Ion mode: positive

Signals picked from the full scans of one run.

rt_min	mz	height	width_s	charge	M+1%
6.40	177.058	3.9e1	4	-	-
6.40	807.200	2.8e1	3	2	55
6.40	417.078	2.5e1	4	-	-
6.40	600.339	2.2e1	5	-	-
6.41	605.299	2.1e1	5	-	-
6.46	729.210	5.4e1	3	-	-
6.46	169.977	1.9e1	5	-	-
6.47	419.100	7.3e1	3	1	31
6.48	269.136	3.0e1	6	-	-
6.49	100.509	2.0e1	8	-	-
6.51	182.980	1.5e1	5	-	-
6.52	145.929	1.4e1	7	-	-
6.54	110.019	2.5e1	15	-	-
6.54	159.969	1.8e1	5	-	-
6.54	112.962	1.6e1	2	-	-
6.55	171.996	1.6e1	8	-	-
6.62	154.989	2.2e1	5	-	-
6.62	567.303	2.0e1	4	-	-
6.63	769.370	1.3e1	4	-	-
6.65	141.962	5.4e1	7	-	-
6.66	186.958	6.3e1	32	-	-
6.66	112.015	3.8e1	38	-	-
6.68	128.952	7.7e1	35	-	-
6.70	143.958	1.4e1	8	-	-
6.71	112.960	2.0e1	13	-	-
6.72	169.976	1.8e1	4	-	-
6.73	115.968	2.1e1	8	-	-
6.75	100.509	2.4e1	29	-	-
6.76	110.016	2.6e1	4	-	-
6.76	115.962	2.1e1	6	-	-
6.76	141.959	5.6e1	10	-	-
6.76	169.978	2.4e1	8	-	-
6.76	145.928	1.7e1	6	-	-
6.80	171.988	1.5e1	4	-	-
6.84	111.985	2.2e1	4	-	-
6.86	114.973	1.8e1	7	-	-
6.90	159.966	1.9e1	13	-	-
6.91	112.959	2.3e1	5	-	-
6.93	171.995	2.5e1	8	-	-
6.95	115.966	2.6e1	8	-	-
6.97	182.977	1.9e1	6	-	-
6.98	141.956	4.3e1	3	-	-
7.00	599.311	6.5e1	6	1	55
7.00	159.964	2.4e1	10	-	-
7.01	128.950	6.5e1	12	-	-
7.01	115.962	2.4e1	6	-	-
7.01	156.966	1.8e1	4	-	-
7.02	110.020	2.4e1	3	-	-
7.03	114.966	2.9e1	4	-	-
7.04	169.975	2.3e1	5	-	-
7.05	186.957	5.8e1	16	-	-
7.05	184.980	1.6e1	3	-	-
7.07	430.006	3.1e1	4	-	-
7.07	115.965	1.9e1	3	-	-
7.08	141.960	5.4e1	6	-	-
7.09	156.974	1.6e1	3	-	-
7.09	139.984	2.0e1	10	-	-
7.09	115.970	2.0e1	5	-	-
7.15	235.167	3.8e1	5	-	-
7.15	159.117	3.7e1	5	-	-
7.15	133.100	2.9e1	5	-	-
7.15	681.418	2.9e1	4	-	-
7.15	708.363	2.6e1	4	-	-
7.15	374.294	2.5e1	4	-	-
7.15	135.119	2.4e1	4	-	-
7.15	603.430	1.4e1	4	-	-
7.15	365.142	6.4e1	4	-	-
7.15	346.258	4.2e1	5	-	-
7.15	715.378	4.2e1	3	-	-
7.15	267.064	3.5e1	4	-	-
7.15	424.153	2.5e1	3	-	-
7.15	733.349	1.8e1	2	-	-
7.15	692.343	1.8e1	5	-	-
7.15	139.994	1.7e1	5	-	-
7.16	257.191	5.4e1	4	-	-
7.16	177.129	4.6e1	5	-	-
7.16	387.149	2.8e1	4	-	-
7.17	557.163	3.8e1	3	-	-
7.17	384.159	2.5e1	4	-	-
7.17	301.069	1.6e1	4	-	-
7.20	497.142	4.5e1	4	-	-
7.20	115.966	2.3e1	4	-	-
7.21	139.988	1.9e1	7	-	-
7.23	169.975	2.0e1	5	-	-
7.24	241.885	1.6e1	5	-	-
7.24	114.969	1.6e1	4	-	-
7.24	158.000	1.5e1	3	-	-
7.25	186.961	6.9e1	5	-	-
7.25	111.520	1.5e1	11	-	-
7.26	171.992	1.8e1	17	-	-
7.27	659.132	1.9e1	5	-	-
7.28	141.961	6.1e1	13	-	-
7.29	112.959	2.2e1	9	-	-
7.29	171.992	1.8e1	17	-	-
7.30	115.965	2.8e1	10	-	-
7.33	331.082	2.3e1	4	-	-
7.35	128.952	7.7e1	46	-	-
7.36	111.517	1.6e1	4	-	-
7.37	139.987	2.2e1	6	-	-
7.37	258.886	1.5e1	4	-	-
7.37	110.018	3.3e1	24	-	-
7.37	226.184	3.1e1	4	-	-
7.39	100.509	2.9e1	6	-	-
7.40	141.958	5.1e1	7	-	-
7.42	111.520	1.6e1	4	-	-
7.42	169.977	2.0e1	7	-	-
7.44	111.983	3.9e1	30	-	-
7.44	303.880	1.6e1	3	-	-
7.46	184.982	1.5e1	4	-	-
7.48	145.937	2.2e1	5	-	-
7.48	112.959	2.0e1	5	-	-
7.49	141.962	6.3e1	6	-	-
7.49	100.508	2.3e1	5	-	-
7.50	115.963	2.0e1	9	-	-
7.51	165.128	7.1e1	6	-	-
7.51	283.070	3.0e1	4	-	-
7.52	147.115	6.5e1	4	-	-
7.52	238.064	3.7e1	7	-	-
7.52	285.066	2.5e1	3	-	-
7.52	279.098	1.6e1	4	-	-
7.52	324.082	1.5e1	4	-	-
7.52	117.938	1.5e1	5	-	-
7.52	143.961	1.4e1	6	-	-
7.53	323.082	4.6e1	5	-	-
7.53	241.885	1.4e1	5	-	-
7.53	154.989	2.1e1	5	-	-
7.54	171.994	2.1e1	9	-	-
7.55	159.965	2.0e1	4	-	-
7.57	683.469	6.9e1	5	-	-
7.57	355.238	2.4e1	4	-	-
7.58	387.172	7.1e1	5	-	-
7.58	141.958	4.4e1	5	-	-
7.58	267.070	4.4e1	3	-	-
7.58	135.118	2.8e1	4	-	-
7.58	685.475	2.6e1	4	-	-
7.58	151.110	1.9e1	4	-	-
7.58	213.150	7.2e1	3	-	-
7.58	159.115	4.6e1	6	-	-
7.58	177.127	4.6e1	5	-	-
7.58	133.103	4.0e1	3	-	-
7.58	507.367	3.3e1	5	-	-
7.58	684.460	3.3e1	5	-	-
7.58	718.409	3.1e1	3	-	-
7.58	481.314	2.7e1	5	-	-
7.58	489.361	2.2e1	3	1	41
7.58	171.096	1.7e1	4	-	-
7.59	719.406	4.9e1	4	-	-
7.59	348.278	4.2e1	5	-	-
7.60	186.961	5.0e1	4	-	-
7.60	389.167	3.7e1	4	-	-
7.65	141.963	4.8e1	8	-	-
7.66	601.318	3.2e1	4	-	-
7.66	107.085	1.4e1	5	-	-
7.67	135.116	4.2e1	5	-	-
7.67	167.143	1.9e1	5	-	-
7.68	137.131	4.7e1	5	-	-
7.68	133.101	4.4e1	3	-	-
7.68	270.089	3.3e1	5	-	-
7.68	121.102	2.9e1	2	-	-
7.68	750.307	2.7e1	5	-	-
7.69	162.137	6.5e1	5	-	-
7.69	119.085	5.2e1	5	-	-
7.69	273.081	5.0e1	7	-	-
7.69	105.071	2.6e1	3	-	-
7.69	452.219	2.5e1	6	-	-
7.69	123.083	1.4e1	4	-	-
7.71	485.245	7.2e1	2	-	-
7.71	227.127	2.3e1	5	-	-
7.71	236.065	1.6e1	4	-	-
7.71	154.995	1.5e1	5	-	-
7.73	141.956	4.7e1	2	-	-
7.73	115.965	2.8e1	6	-	-
7.73	169.978	1.5e1	3	-	-
7.75	112.013	3.5e1	6	-	-
7.75	137.135	2.2e1	3	-	-
7.80	156.965	1.6e1	5	-	-
7.81	241.884	1.9e1	4	-	-
7.82	110.015	2.9e1	11	-	-
7.83	169.978	2.3e1	5	-	-
7.83	112.959	1.8e1	6	-	-
7.86	112.016	4.5e1	65	-	-
7.86	111.519	2.0e1	12	-	-
7.91	602.354	3.5e1	3	-	-
7.91	505.267	2.6e1	7	-	-
7.92	186.959	5.5e1	11	-	-
7.92	258.229	1.8e1	4	-	-
7.93	680.263	2.4e1	7	-	-
7.93	139.991	2.1e1	5	-	-
7.93	114.968	2.1e1	4	-	-
7.93	154.986	2.0e1	8	-	-
7.94	113.962	6.7e1	5	-	-
7.95	531.295	6.4e1	7	-	-
7.95	283.245	4.0e1	5	-	-
7.96	568.314	4.7e1	8	-	-
7.96	641.248	2.3e1	5	-	-
7.96	184.977	1.8e1	4	-	-
7.96	529.279	1.7e1	4	-	-
7.96	117.936	1.6e1	10	-	-
7.97	636.226	2.7e1	6	-	-
7.97	485.291	2.1e1	4	1	38
7.98	186.954	5.8e1	5	-	-
7.98	299.237	2.2e1	8	-	-
7.98	682.260	1.4e1	2	-	-
7.99	302.250	2.1e1	3	-	-
7.99	111.521	1.7e1	10	-	-
8.02	169.982	1.8e1	4	-	-
8.02	258.891	1.3e1	4	-	-
8.03	112.016	4.9e1	15	-	-
8.03	241.886	1.7e1	6	-	-
8.08	143.962	1.7e1	4	-	-
8.08	128.952	7.6e1	113	-	-
8.09	114.971	1.8e1	27	-	-
8.11	171.994	2.1e1	9	-	-
8.12	115.967	2.4e1	12	-	-
8.13	130.967	7.6e1	28	-	-
8.14	111.521	1.7e1	7	-	-
8.15	182.979	2.4e1	5	-	-
8.19	111.980	3.1e1	6	-	-
8.19	115.964	3.0e1	6	-	-
8.19	139.989	2.2e1	8	-	-
8.21	141.960	6.0e1	36	-	-
8.22	258.896	2.3e1	5	-	-
8.22	140.996	1.5e1	6	-	-
8.23	241.886	2.8e1	11	-	-
8.23	143.960	2.3e1	15	-	-
8.23	112.959	2.2e1	11	-	-
8.24	159.964	1.6e1	7	-	-
8.27	110.019	3.4e1	36	-	-
8.27	169.980	2.4e1	10	-	-
8.28	159.961	1.6e1	6	-	-
8.29	111.984	3.6e1	13	-	-
8.30	156.969	1.6e1	3	-	-
8.35	184.986	1.6e1	7	-	-
8.36	159.968	2.1e1	4	-	-
8.36	258.881	1.6e1	12	-	-
8.38	228.197	1.3e1	4	-	-
8.39	158.003	1.4e1	4	-	-
8.41	156.971	2.1e1	4	-	-
8.41	141.961	6.4e1	10	-	-
8.44	241.886	2.4e1	8	-	-
8.45	186.959	6.7e1	17	-	-
8.46	115.966	2.9e1	17	-	-
8.46	169.977	2.7e1	6	-	-
8.48	159.964	1.9e1	9	-	-
8.50	139.985	3.0e1	6	-	-
8.52	145.930	1.6e1	6	-	-
8.53	111.979	2.7e1	3	-	-
8.54	265.107	3.4e1	5	-	-
8.54	126.966	1.4e1	5	-	-
8.57	110.018	3.0e1	19	-	-
8.57	112.959	2.2e1	9	-	-
8.57	114.972	1.4e1	8	-	-
8.58	241.884	2.4e1	3	-	-
8.59	182.980	1.9e1	7	-	-
8.62	169.977	2.1e1	7	-	-
8.62	111.520	1.6e1	13	-	-
8.63	111.984	4.0e1	4	-	-
8.64	154.990	2.3e1	6	-	-
8.64	156.970	1.5e1	3	-	-
8.65	265.108	3.8e1	5	-	-
8.67	130.966	7.7e1	21	-	-
8.70	112.518	1.3e1	11	-	-
8.71	171.991	2.2e1	6	-	-
8.73	114.971	2.0e1	8	-	-
8.74	158.000	1.7e1	10	-	-
8.74	156.966	1.5e1	3	-	-
8.75	115.968	2.9e1	9	-	-
8.77	182.984	2.2e1	4	-	-
8.78	186.956	6.0e1	9	-	-
8.78	303.877	1.4e1	3	-	-
8.79	111.517	1.8e1	8	-	-
8.79	114.970	1.5e1	19	-	-
8.80	165.984	1.3e1	4	-	-
8.85	112.959	2.4e1	12	-	-
8.85	241.881	2.3e1	6	-	-
8.87	111.982	3.3e1	28	-	-
8.88	143.963	2.2e1	5	-	-
8.89	139.988	2.8e1	8	-	-
8.92	186.959	6.3e1	21	-	-
8.93	159.963	1.8e1	4	-	-
8.94	171.991	1.5e1	4	-	-
9.00	241.883	2.4e1	7	-	-
9.00	111.517	1.7e1	10	-	-
9.00	100.011	1.4e1	2	-	-
9.01	141.960	6.9e1	35	-	-
9.01	169.980	2.0e1	2	-	-
9.03	112.961	2.1e1	6	-	-
9.04	112.957	1.7e1	4	-	-
9.05	791.371	3.1e1	5	-	-
9.05	184.983	2.1e1	7	-	-
9.06	121.065	7.4e1	12	-	-
9.06	790.380	6.0e1	10	1	66
9.06	433.243	5.3e1	14	-	-
9.06	366.045	2.0e1	4	-	-
9.06	171.993	1.7e1	9	-	-
9.06	369.167	3.5e1	2	-	-
9.06	139.992	2.7e1	4	-	-
9.07	486.093	6.0e1	6	-	-
9.07	147.069	1.4e1	5	-	-
9.08	487.101	3.4e1	5	-	-
9.08	127.039	1.6e1	2	-	-
9.10	434.254	1.4e1	3	-	-
9.12	389.186	5.3e1	6	-	-
9.12	241.888	2.5e1	4	-	-
9.13	139.989	2.6e1	5	-	-
9.14	258.891	1.5e1	7	-	-
9.15	420.228	1.4e1	6	-	-
9.16	147.065	1.5e1	5	-	-
9.18	486.096	4.5e1	5	-	-
9.18	115.965	2.5e1	13	-	-
9.18	112.959	2.2e1	4	-	-
9.19	288.295	1.9e1	5	-	-
9.20	141.964	5.8e1	7	-	-
9.20	467.223	1.5e1	3	-	-
9.23	111.983	3.3e1	9	-	-
9.23	369.172	2.2e1	4	-	-
9.23	281.104	1.7e1	3	-	-
9.23	169.981	2.3e1	8	-	-
9.23	114.971	1.4e1	7	-	-
9.24	111.519	2.0e1	10	-	-
9.25	145.929	1.6e1	6	-	-
9.26	258.894	1.8e1	8	-	-
9.26	112.965	1.7e1	3	-	-
9.28	241.884	2.1e1	4	-	-
9.28	117.962	1.6e1	8	-	-
9.28	169.976	2.1e1	16	-	-
9.29	171.996	1.7e1	2	-	-
9.31	159.970	1.4e1	5	-	-
9.32	143.959	2.5e1	21	-	-
9.32	113.015	1.9e1	6	-	-
9.33	158.003	1.7e1	5	-	-
9.34	186.957	5.9e1	16	-	-
9.34	154.996	2.3e1	7	-	-
9.34	140.997	1.5e1	5	-	-
9.35	184.983	2.3e1	5	-	-
9.37	141.963	6.8e1	5	-	-
9.37	159.962	1.8e1	3	-	-
9.38	141.958	6.0e1	8	-	-
9.39	154.991	2.7e1	5	-	-
9.41	111.986	2.9e1	4	-	-
9.41	117.958	1.3e1	4	-	-
9.43	184.981	2.9e1	4	-	-
9.43	182.983	2.3e1	8	-	-
9.43	112.515	1.3e1	4	-	-
9.46	111.522	2.3e1	13	-	-
9.49	112.960	2.1e1	3	-	-
9.51	141.960	5.4e1	9	-	-
9.51	171.993	2.2e1	8	-	-
9.51	156.966	1.5e1	4	-	-
9.56	143.959	2.4e1	9	-	-
9.57	241.882	2.3e1	4	-	-
9.58	112.961	2.2e1	3	-	-
9.58	145.932	1.7e1	4	-	-
9.59	111.522	2.0e1	7	-	-
9.61	140.996	1.3e1	5	-	-
9.66	186.961	6.0e1	6	-	-
9.67	139.988	3.1e1	8	-	-
9.72	154.987	2.8e1	10	-	-
9.72	140.995	2.0e1	4	-	-
9.72	159.964	1.7e1	9	-	-
9.73	112.515	1.4e1	3	-	-
9.75	111.982	3.3e1	19	-	-
9.75	143.956	2.0e1	7	-	-
9.76	141.960	6.5e1	25	-	-
9.76	113.014	1.4e1	7	-	-
9.77	139.985	3.1e1	6	-	-
9.77	184.979	1.9e1	6	-	-
9.79	169.981	1.7e1	5	-	-
9.83	145.928	2.0e1	4	-	-
9.83	154.994	1.9e1	3	-	-
9.84	183.082	2.9e1	4	-	-
9.85	115.966	3.0e1	24	1	7
9.85	140.994	1.4e1	4	-	-
9.86	114.966	1.3e1	4	-	-
9.88	143.959	2.5e1	3	-	-
9.89	112.520	1.4e1	7	-	-
9.90	241.884	2.5e1	5	-	-
9.93	113.016	1.5e1	4	-	-
9.94	128.952	7.3e1	23	-	-
9.94	117.959	1.5e1	3	-	-
9.95	113.013	2.2e1	3	-	-
9.96	145.931	1.5e1	4	-	-
9.99	139.989	3.7e1	23	-	-
9.99	184.985	3.1e1	15	-	-
10.00	437.195	2.8e1	4	-	-
10.00	159.966	1.8e1	7	-	-
10.01	415.208	5.5e1	10	-	-
10.01	100.508	3.6e1	66	-	-
10.02	110.018	4.4e1	90	-	-
10.04	111.519	2.9e1	20	-	-
10.07	241.884	2.5e1	4	-	-
10.09	169.977	1.7e1	3	-	-
10.10	112.963	1.9e1	5	-	-
10.16	186.961	4.9e1	4	-	-
10.20	111.521	2.1e1	5	-	-
10.21	446.241	3.0e1	5	-	-
10.21	437.191	2.5e1	12	-	-
10.21	128.950	4.4e1	5	-	-
10.21	366.148	1.7e1	5	-	-
10.23	694.398	4.3e1	5	1	47
